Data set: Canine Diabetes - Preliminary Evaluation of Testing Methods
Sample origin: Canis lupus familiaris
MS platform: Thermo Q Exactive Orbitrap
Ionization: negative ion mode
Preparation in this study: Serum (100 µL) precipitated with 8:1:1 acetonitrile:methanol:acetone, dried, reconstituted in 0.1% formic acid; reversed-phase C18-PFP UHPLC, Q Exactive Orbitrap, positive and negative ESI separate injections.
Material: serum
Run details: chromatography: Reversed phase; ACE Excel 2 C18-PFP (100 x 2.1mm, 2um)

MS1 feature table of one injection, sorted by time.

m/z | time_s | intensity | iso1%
163.0248 | 138 | 1.7e5 | -
349.0814 | 138 | 1.7e5 | -
261.0065 | 138 | 9.7e4 | -
291.0397 | 139 | 6.3e5 | -
89.0098 | 139 | 2.3e5 | -
320.9774 | 139 | 2.0e5 | 8
207.0873 | 139 | 9.9e4 | -
283.1034 | 139 | 9.6e4 | -
222.9895 | 139 | 1.1e5 | -
216.9933 | 139 | 9.2e4 | -
93.0076 | 139 | 9.1e4 | -
160.9985 | 139 | 5.5e5 | 6
231.0452 | 139 | 1.6e5 | -
193.0096 | 139 | 1.5e5 | -
215.0732 | 139 | 6.4e5 | 10
298.9167 | 139 | 2.1e5 | -
335.0295 | 139 | 1.8e5 | -
201.0164 | 139 | 1.3e5 | -
359.0272 | 139 | 9.5e4 | -
276.9876 | 139 | 3.8e5 | 10
297.0564 | 139 | 1.4e5 | -
202.9641 | 140 | 2.1e5 | -
162.9955 | 140 | 1.7e5 | -
239.0146 | 140 | 1.0e5 | -
292.0432 | 140 | 7.8e4 | -
232.9978 | 140 | 6.0e5 | 8
300.9853 | 140 | 8.9e4 | -
222.9690 | 140 | 1.1e5 | -
160.0615 | 141 | 1.7e5 | -
102.0558 | 142 | 2.7e5 | -
145.0618 | 142 | 6.3e5 | 7
88.8997 | 142 | 7.9e4 | -
190.9284 | 143 | 2.1e5 | -
146.9386 | 143 | 1.5e5 | -
198.9363 | 143 | 1.3e5 | -
97.0039 | 144 | 1.1e5 | -
193.0174 | 144 | 8.7e4 | -
170.8708 | 144 | 1.1e5 | -
190.0721 | 145 | 7.6e4 | -
260.0450 | 145 | 3.4e5 | -
210.9722 | 145 | 1.6e5 | -
186.0770 | 145 | 7.8e4 | -
133.0143 | 145 | 5.4e5 | -
174.0771 | 145 | 4.9e5 | -
132.9950 | 145 | 3.5e5 | -
148.9545 | 145 | 3.1e5 | -
265.9886 | 145 | 1.1e5 | -
274.0018 | 145 | 1.1e5 | -
462.2402 | 145 | 9.7e4 | 23
163.0248 | 145 | 7.7e4 | -
215.0327 | 145 | 2.3e5 | -
149.0091 | 145 | 9.2e4 | -
131.9986 | 145 | 9.1e4 | -
219.0138 | 145 | 8.0e4 | -
187.0027 | 145 | 7.9e4 | -
328.0325 | 146 | 8.1e4 | -
72.9925 | 146 | 4.1e5 | -
117.9863 | 146 | 2.6e5 | -
100.9878 | 146 | 2.0e5 | -
152.0231 | 146 | 1.2e5 | -
89.0749 | 146 | 1.2e5 | -
255.9599 | 146 | 8.1e4 | -
198.0747 | 146 | 1.6e5 | -
135.0300 | 146 | 1.4e5 | -
88.8993 | 146 | 1.2e5 | -
276.0173 | 146 | 3.4e5 | -
266.9447 | 147 | 7.9e4 | -
134.8654 | 147 | 9.9e4 | -
284.0253 | 147 | 9.3e4 | -
183.0331 | 147 | 3.9e5 | -
146.0823 | 147 | 1.3e5 | -
144.0302 | 149 | 2.9e5 | -
175.0247 | 149 | 7.8e4 | -
89.0108 | 149 | 2.1e5 | -
92.9277 | 149 | 8.3e4 | -
129.0306 | 149 | 1.9e5 | -
127.0149 | 150 | 3.6e5 | 6
92.0066 | 150 | 1.8e5 | -
129.0558 | 150 | 2.4e5 | -
88.9667 | 150 | 1.5e5 | -
164.0579 | 151 | 9.1e4 | -
233.0123 | 152 | 4.3e5 | 10
117.0192 | 152 | 4.1e5 | -
173.0092 | 152 | 9.4e4 | -
89.0750 | 154 | 1.1e5 | -
100.9879 | 155 | 1.5e5 | -
188.0022 | 155 | 9.2e4 | -
128.0717 | 156 | 2.7e5 | 8
155.0826 | 157 | 3.3e5 | -
89.0751 | 160 | 1.9e5 | -
88.9015 | 160 | 1.3e5 | -
292.1400 | 161 | 1.9e5 | -
382.1353 | 161 | 8.4e4 | -
190.9284 | 161 | 3.0e5 | -
89.0749 | 162 | 2.0e5 | -
225.0168 | 162 | 1.0e5 | -
88.8990 | 162 | 1.7e5 | -
89.0766 | 162 | 1.1e5 | -
100.9878 | 163 | 1.2e5 | -
147.0663 | 163 | 8.5e4 | -
93.0076 | 164 | 7.9e4 | -
88.9006 | 166 | 9.2e4 | -
100.9879 | 166 | 1.5e5 | -
333.0574 | 166 | 8.3e4 | -
243.0620 | 167 | 1.1e5 | -
89.0751 | 167 | 1.2e5 | -
289.0677 | 167 | 9.2e4 | -
167.0461 | 170 | 2.9e5 | -
100.9879 | 172 | 1.5e5 | -
302.0992 | 172 | 3.5e5 | 13
88.8987 | 172 | 1.2e5 | -
137.0356 | 172 | 5.3e5 | 7
256.0938 | 172 | 2.4e5 | 14
89.0751 | 172 | 1.5e5 | -
88.9010 | 173 | 8.0e4 | -
92.0066 | 174 | 1.7e5 | -
89.0753 | 175 | 1.0e5 | -
147.0663 | 176 | 8.1e4 | -
89.0098 | 176 | 2.5e5 | -
146.9385 | 177 | 2.1e5 | -
292.1401 | 178 | 3.1e5 | -
88.9655 | 179 | 2.4e5 | -
100.9879 | 179 | 1.4e5 | -
382.1352 | 179 | 1.3e5 | 20
130.0872 | 179 | 7.8e4 | -
89.0100 | 179 | 2.2e5 | -
202.9413 | 181 | 2.5e5 | 3
89.0756 | 182 | 9.2e4 | -
121.0295 | 182 | 9.3e4 | -
145.0506 | 182 | 1.1e5 | -
89.0098 | 183 | 2.2e5 | -
183.0273 | 183 | 9.5e4 | -
100.9879 | 184 | 1.4e5 | -
117.0557 | 184 | 2.8e5 | -
92.0066 | 184 | 1.6e5 | -
147.0663 | 185 | 2.3e5 | 7
116.0434 | 185 | 9.0e4 | -
188.9129 | 186 | 2.3e5 | -
88.9006 | 186 | 9.5e4 | -
89.0097 | 187 | 2.3e5 | -
88.9667 | 187 | 1.7e5 | -
172.0615 | 187 | 1.1e5 | -
89.0747 | 188 | 1.4e5 | -
88.8993 | 188 | 1.4e5 | -
197.0314 | 190 | 1.5e5 | -
114.0196 | 192 | 2.2e5 | -
89.0748 | 192 | 1.4e5 | -
88.8993 | 192 | 1.3e5 | -
88.9651 | 195 | 2.2e5 | -
89.0748 | 196 | 9.0e4 | -
88.8993 | 196 | 1.0e5 | -
237.0912 | 197 | 9.6e4 | 8
147.0663 | 201 | 1.7e5 | -
118.9873 | 201 | 8.9e4 | -
242.0669 | 201 | 2.9e5 | 11
238.0250 | 201 | 1.5e5 | 8
383.1222 | 202 | 4.3e5 | -
186.0866 | 202 | 2.4e5 | -
354.0142 | 202 | 1.2e5 | -
316.0415 | 202 | 1.1e5 | -
132.9950 | 202 | 2.7e5 | -
201.9686 | 202 | 1.7e5 | -
210.9721 | 202 | 1.6e5 | -
292.0439 | 202 | 8.2e4 | -
310.0244 | 202 | 2.3e5 | 16
100.9878 | 202 | 2.1e5 | -
325.9969 | 202 | 7.6e4 | -
128.9805 | 203 | 1.1e5 | -
384.1254 | 203 | 8.6e4 | -
88.9652 | 203 | 2.2e5 | -
249.0573 | 203 | 9.0e4 | -
89.0750 | 203 | 1.6e5 | -
88.8988 | 203 | 1.2e5 | -
266.9447 | 203 | 7.6e4 | -
88.9010 | 204 | 9.6e4 | -
144.0666 | 207 | 1.1e5 | -
121.0295 | 207 | 1.3e5 | -
89.0749 | 207 | 1.1e5 | -
228.9599 | 211 | 4.2e5 | -
92.0066 | 211 | 1.5e5 | -
89.0096 | 212 | 2.4e5 | -
89.0750 | 212 | 1.5e5 | -
88.8994 | 212 | 1.4e5 | -
227.1037 | 213 | 1.5e5 | 13
89.0747 | 214 | 1.5e5 | -
88.8993 | 214 | 1.3e5 | -
129.0194 | 217 | 1.8e5 | -
88.9650 | 219 | 2.2e5 | -
145.0506 | 220 | 3.6e5 | 7
150.9627 | 222 | 1.1e5 | -
196.9205 | 224 | 1.1e5 | -
89.0748 | 225 | 1.8e5 | -
88.8992 | 226 | 1.5e5 | -
89.0769 | 227 | 1.1e5 | -
176.9359 | 227 | 7.8e4 | -
142.0509 | 227 | 2.7e5 | -
198.9363 | 228 | 1.7e5 | -
219.0774 | 229 | 8.5e4 | -
89.0752 | 232 | 1.6e5 | -
88.9666 | 233 | 1.8e5 | -
